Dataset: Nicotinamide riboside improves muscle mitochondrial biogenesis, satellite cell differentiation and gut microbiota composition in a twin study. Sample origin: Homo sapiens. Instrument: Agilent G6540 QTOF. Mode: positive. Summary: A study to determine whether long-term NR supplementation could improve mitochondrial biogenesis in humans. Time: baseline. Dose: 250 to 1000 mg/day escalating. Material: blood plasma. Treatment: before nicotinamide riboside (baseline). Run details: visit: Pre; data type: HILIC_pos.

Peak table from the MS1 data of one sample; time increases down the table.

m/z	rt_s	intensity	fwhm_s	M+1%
665.245	57	5.8e2	15	-
325.202	57	5.6e2	12	-
664.458	58	1.5e3	20	-
744.594	58	1.2e3	8	-
157.134	58	8.5e2	7	-
490.229	58	6.7e2	3	-
338.145	58	6.1e2	5	-
289.293	58	6.1e2	17	-
185.092	58	5.7e2	3	-
319.284	58	5.1e2	9	-
274.184	59	2.3e3	2	20
301.119	59	2.1e3	12	-
677.561	59	2.0e3	6	40
540.447	59	1.7e3	103	-
471.198	59	1.6e3	3	-
449.217	59	1.6e3	2	-
743.606	59	1.5e3	4	-
753.589	59	1.4e3	5	53
105.954	59	1.4e3	18	-
212.144	59	1.3e3	35	-
473.198	59	1.1e3	2	-
167.057	59	1.1e3	2	-
451.165	59	1.0e3	4	-
266.223	59	1.0e3	7	-
109.076	59	6.6e2	9	-
749.557	59	4.5e2	4	-
751.575	59	1.5e3	5	63
330.229	59	1.4e3	3	-
428.337	59	1.1e3	15	-
226.180	59	7.8e2	10	-
356.243	59	6.0e2	9	-
378.324	59	5.7e2	10	-
410.343	59	3.9e2	7	-
350.327	60	2.3e3	20	-
194.117	60	1.7e3	15	-
410.290	60	1.3e3	3	-
745.618	60	1.3e3	4	-
767.549	60	1.0e3	5	-
746.612	60	7.3e2	4	-
243.208	60	7.2e2	4	-
365.346	60	5.8e2	22	-
854.455	60	5.5e2	3	-
142.097	60	5.1e2	6	-
144.139	60	2.2e3	2	-
227.172	60	1.4e3	9	-
214.181	60	7.0e2	8	-
178.159	60	6.3e2	6	-
145.985	60	6.2e2	15	-
713.558	60	5.7e2	4	-
223.217	60	4.9e2	4	-
116.071	61	1.2e3	4	-
173.164	61	7.1e2	3	-
90.935	61	7.0e2	4	-
181.096	61	6.4e2	4	-
100.112	61	4.1e2	8	-
741.531	62	2.3e3	6	44
1432.153	62	9.4e2	2	95
828.440	62	9.1e2	7	-
590.453	62	7.6e2	4	-
740.519	62	7.5e2	6	-
793.465	62	6.5e2	5	-
1461.142	62	6.4e2	4	68
802.489	62	5.0e2	6	74
384.275	62	1.6e3	4	-
792.458	62	7.8e2	5	-
513.818	62	5.3e2	4	-
422.347	62	5.1e2	9	-
407.336	62	4.8e2	10	-
111.092	62	4.3e2	5	-
227.129	63	1.4e3	4	-
779.535	63	1.3e3	3	-
1402.111	63	9.4e2	4	89
730.031	63	8.6e2	3	-
219.989	63	6.2e2	3	-
102.066	63	5.5e2	3	-
132.065	63	5.2e2	4	-
791.455	63	4.5e2	5	-
274.202	63	1.9e3	5	-
105.033	63	6.8e2	4	-
795.467	63	5.4e2	4	-
790.445	63	5.2e2	4	-
868.553	63	4.2e2	7	-
418.207	64	2.3e3	3	-
723.542	64	2.0e3	7	-
699.543	64	1.7e3	6	65
739.516	64	1.6e3	6	-
356.191	64	1.2e3	2	-
127.087	64	1.2e3	2	-
628.500	64	8.1e2	22	-
1378.107	64	7.7e2	3	75
283.174	64	6.1e2	9	-
219.184	64	5.5e2	3	-
830.438	64	5.2e2	6	-
829.678	64	5.0e2	9	-
394.210	64	5.0e2	3	-
803.662	64	4.0e2	8	-
687.544	65	2.2e3	5	62
408.328	65	8.0e2	4	-
1376.092	65	6.3e2	2	82
513.417	65	6.1e2	4	-
273.220	65	5.8e2	5	-
287.169	65	5.2e2	5	-
234.222	65	5.0e2	35	-
113.107	65	5.0e2	3	-
711.542	65	4.8e2	4	-
671.513	65	1.2e3	4	69
562.423	65	1.2e3	4	45
697.524	65	1.0e3	6	68
227.175	65	9.6e2	11	-
125.000	65	9.4e2	9	-
409.371	65	8.7e2	13	-
402.212	65	8.0e2	2	-
248.167	65	7.8e2	4	-
707.491	65	7.7e2	28	72
251.104	65	5.7e2	2	-
366.373	65	4.2e2	6	-
199.180	65	4.0e2	7	-
370.250	66	1.2e3	4	-
488.277	66	1.1e3	4	-
409.375	66	8.6e2	7	-
360.227	66	7.7e2	5	-
398.373	66	7.0e2	10	-
659.512	66	5.2e2	27	-
826.429	66	4.8e2	8	-
185.165	66	4.7e2	4	-
181.170	66	4.4e2	20	-
288.290	67	2.0e3	23	-
395.327	67	1.4e3	4	40
377.189	67	8.7e2	4	-
713.498	67	7.4e2	5	46
536.404	67	5.6e2	5	-
262.253	67	5.6e2	22	-
378.330	67	5.4e2	7	-
224.178	67	4.8e2	9	-
695.510	67	4.5e2	4	-
132.102	67	1.6e3	42	-
434.781	67	1.2e3	3	53
322.284	67	9.8e2	15	-
181.134	67	7.8e2	10	-
145.985	67	7.8e2	6	-
242.223	67	7.2e2	2	-
195.148	67	6.6e2	15	-
396.358	67	6.4e2	7	-
746.563	67	4.5e2	6	-
587.283	67	4.5e2	4	-
669.495	67	4.0e2	4	-
185.092	68	1.5e3	3	-
122.054	68	5.9e2	6	-
143.122	68	9.6e2	4	-
164.104	68	8.5e2	3	-
454.375	68	5.0e2	9	-
645.495	69	2.3e3	4	40
272.186	69	1.9e3	4	-
229.195	69	6.8e2	8	-
171.149	69	4.9e2	13	-
347.315	69	4.6e2	19	-
337.319	69	4.1e2	7	-
334.304	69	4.0e2	5	-
626.301	70	1.9e3	3	-
312.326	70	1.2e3	38	-
218.078	70	5.6e2	5	-
585.373	70	1.3e3	3	-
174.149	70	9.5e2	4	-
122.081	70	8.2e2	5	-
297.253	70	8.2e2	2	-
203.064	70	7.9e2	19	-
257.222	70	7.2e2	12	-
212.164	70	6.8e2	2	-
530.363	70	5.4e2	3	-
74.096	70	4.9e2	2	-
325.203	70	4.0e2	4	-
380.337	71	2.1e3	44	-
364.341	71	1.6e3	20	-
572.370	71	1.4e3	4	44
105.954	71	1.4e3	18	-
244.191	71	1.2e3	16	-
311.314	71	1.1e3	20	-
199.127	71	6.0e2	16	-
223.217	71	5.2e2	13	-
100.112	71	5.0e2	3	-
251.153	71	5.0e2	5	-
344.228	71	4.4e2	10	-
619.479	71	1.7e3	4	60
302.195	71	1.3e3	4	-
177.102	71	6.6e2	6	-
688.520	71	6.1e2	18	-
116.107	71	6.1e2	9	-
608.463	71	5.8e2	4	-
266.225	71	5.6e2	7	-
346.130	71	4.5e2	10	-
372.272	71	4.2e2	5	-
676.285	72	2.4e3	3	-
154.053	72	2.0e3	2	-
198.091	72	1.3e3	2	-
538.387	72	1.1e3	4	-
328.213	72	1.0e3	5	-
243.135	72	6.7e2	9	-
515.415	72	6.6e2	5	44
301.121	72	5.7e2	2	-
538.542	72	4.6e2	5	-
64.015	72	4.4e2	8	-
566.319	73	1.6e3	4	34
606.448	73	1.4e3	4	-
536.366	73	1.1e3	4	26
112.039	73	8.5e2	4	-
541.450	73	8.1e2	10	-
1091.705	73	7.1e2	3	-
299.138	73	7.0e2	5	-
364.141	73	6.7e2	7	-
90.935	73	6.1e2	10	-
272.233	73	5.0e2	2	-
532.440	73	4.8e2	10	-
229.201	73	4.7e2	4	-
562.327	73	1.9e3	4	28
613.259	73	1.6e3	5	64
402.285	73	1.4e3	4	-
395.356	73	1.3e3	43	-
536.373	73	1.0e3	4	28
340.354	73	4.5e2	6	-
408.332	73	4.4e2	4	-
1281.931	73	4.3e2	17	-
109.076	74	2.0e3	3	-
537.536	74	1.1e3	16	-
193.140	74	7.2e2	6	-
156.113	74	6.2e2	12	-
1023.678	74	6.2e2	3	57
208.170	74	5.2e2	8	-
560.311	74	2.1e3	5	33
227.173	74	1.5e3	8	-
580.431	74	1.2e3	3	-
226.180	74	8.2e2	6	-
623.287	74	7.5e2	4	-
615.487	74	7.4e2	34	-
578.418	75	2.0e3	4	39
504.345	75	1.3e3	4	33
600.334	75	8.9e2	3	-
515.409	75	5.2e2	5	-
612.248	75	4.6e2	3	-
422.346	75	4.5e2	8	-
585.376	76	1.9e3	3	-
719.569	76	1.2e3	6	38
143.117	76	9.6e2	11	-
158.080	76	6.0e2	2	-
610.234	76	4.6e2	2	-
218.077	76	4.4e2	9	-
721.585	76	4.2e2	4	-
159.156	76	4.1e2	6	-
762.588	76	3.9e2	15	-
272.231	76	3.9e2	4	-
717.558	76	1.5e3	5	46
999.679	76	1.3e3	2	62
381.340	76	8.6e2	10	-
598.317	76	8.1e2	2	-
1029.689	76	8.1e2	3	85
609.229	76	6.8e2	3	-
378.324	76	6.5e2	13	-
596.369	76	6.2e2	3	-
558.297	77	2.4e3	4	35
425.367	77	8.5e2	23	-
428.337	77	8.4e2	15	-
598.382	77	8.2e2	4	-
601.472	77	6.1e2	21	-
575.384	77	5.6e2	4	-
484.407	77	4.4e2	9	-
279.157	77	4.2e2	4	-
123.055	77	4.1e2	9	-
566.455	78	1.9e3	5	47
590.454	78	1.7e3	4	47
1037.656	78	1.6e3	4	50
502.330	78	1.4e3	5	-
377.327	78	1.2e3	38	-
466.325	78	1.2e3	3	-
975.679	78	1.2e3	3	54
1005.693	78	1.1e3	3	60
585.231	78	9.7e2	4	50
619.260	78	8.9e2	5	-
316.320	78	8.4e2	9	-
226.182	78	8.3e2	6	-
710.208	78	5.2e2	9	-
1280.922	78	4.2e2	6	-
128.082	78	1.6e3	2	-
595.258	78	1.3e3	3	-
152.070	78	1.3e3	4	-
596.266	78	9.9e2	2	-
574.317	78	9.6e2	3	-
351.330	78	7.9e2	9	-
1030.634	78	7.5e2	2	-
1080.564	78	7.4e2	3	-
1253.908	78	6.7e2	2	104
1059.770	78	6.7e2	2	-
150.127	78	5.6e2	10	-
1082.566	78	3.9e2	2	-
601.267	79	7.5e2	5	53
1054.633	79	4.3e2	2	-
280.239	79	4.1e2	6	-
210.160	79	4.1e2	5	-
989.659	79	2.2e3	3	53
590.322	79	1.3e3	3	-
1135.670	79	1.0e3	3	-
606.294	79	6.9e2	2	-
167.092	80	7.3e2	4	-
679.511	80	6.3e2	8	-
181.170	80	6.0e2	6	-
193.142	80	4.2e2	9	-
292.158	81	1.4e3	3	-
562.423	81	6.5e2	4	-
562.327	81	1.6e3	5	-
136.048	81	1.3e3	4	-
1591.064	82	1.7e3	3	66
72.044	82	1.1e3	2	-
172.120	82	9.3e2	3	-
776.513	82	8.6e2	5	42
623.290	82	7.6e2	5	-
564.319	82	5.0e2	4	-
1589.050	82	1.2e3	3	78
341.305	82	6.6e2	2	-
351.579	82	4.3e2	4	-
672.290	83	2.1e3	4	45
1098.633	83	7.5e2	3	-
292.048	83	6.2e2	4	-
563.330	83	5.6e2	5	-
187.097	83	5.4e2	2	-
153.138	83	4.9e2	7	-
1084.674	83	4.6e2	2	-
396.163	84	1.9e3	2	-
1565.053	84	1.7e3	3	71
526.862	84	1.3e3	5	-
527.434	84	1.3e3	91	-
621.272	84	1.1e3	2	-
175.988	84	8.5e2	6	-
133.085	84	4.6e2	7	-
125.089	84	4.2e2	5	-
585.274	84	2.3e3	4	51
330.227	84	1.0e3	2	-
1106.621	84	7.9e2	4	-
532.336	84	6.4e2	6	-
523.131	84	6.3e2	6	-
523.229	84	6.1e2	4	-
1585.018	84	5.8e2	2	-
1070.158	84	5.7e2	2	-
351.246	84	5.1e2	4	-
682.328	85	2.1e3	4	53
271.165	85	8.3e2	4	-
534.388	85	7.9e2	3	-
521.080	85	7.8e2	3	-
582.261	85	5.9e2	4	-
283.174	85	5.2e2	12	-
1094.596	85	4.1e2	2	-
1559.001	85	1.7e3	2	80
987.640	85	1.2e3	2	71
619.258	85	9.1e2	3	-
1277.903	85	6.2e2	6	77
1069.589	85	4.8e2	5	-
963.639	86	1.0e3	3	-
1054.629	86	9.8e2	2	-
337.276	86	6.4e2	5	-
104.107	87	1.1e3	5	-
1532.985	87	8.5e2	4	83
782.966	87	8.3e2	5	50
1253.900	87	6.4e2	5	-
1278.297	87	6.3e2	4	84
497.218	87	2.1e3	4	-
1031.133	87	1.2e3	4	105
200.140	87	1.0e3	6	-
1080.592	87	1.0e3	4	-
670.327	87	8.5e2	4	-
339.265	87	7.0e2	10	-
599.439	87	6.3e2	4	-
257.114	87	5.4e2	10	-
1068.579	87	4.6e2	5	-
782.464	87	4.0e2	5	-
1019.133	88	2.4e3	4	29
1018.130	88	2.3e3	3	-
313.274	88	2.1e3	5	24
1508.989	88	1.7e3	4	78
1029.630	88	1.6e3	2	63
1266.300	88	9.5e2	2	-
770.463	88	8.4e2	4	-
1525.966	88	5.4e2	3	-
186.124	89	1.7e3	7	-
1044.584	89	1.5e3	5	63
554.393	89	1.3e3	4	41
768.538	89	1.0e3	3	49
1484.990	89	8.6e2	3	90
595.256	89	2.2e3	4	38
770.966	89	1.5e3	4	31
523.799	89	5.1e2	3	-
1254.903	89	4.8e2	5	-
515.313	89	4.6e2	4	-
174.160	90	1.5e3	3	-
987.638	90	1.4e3	3	-
1011.639	90	1.0e3	5	-
160.096	90	5.8e2	9	-
476.309	90	5.1e2	5	-
1082.562	90	4.8e2	4	-
157.133	90	4.3e2	7	-
506.357	90	1.9e3	3	-
1001.669	90	1.4e3	4	47
585.227	90	9.8e2	3	-
975.649	90	9.0e2	3	-
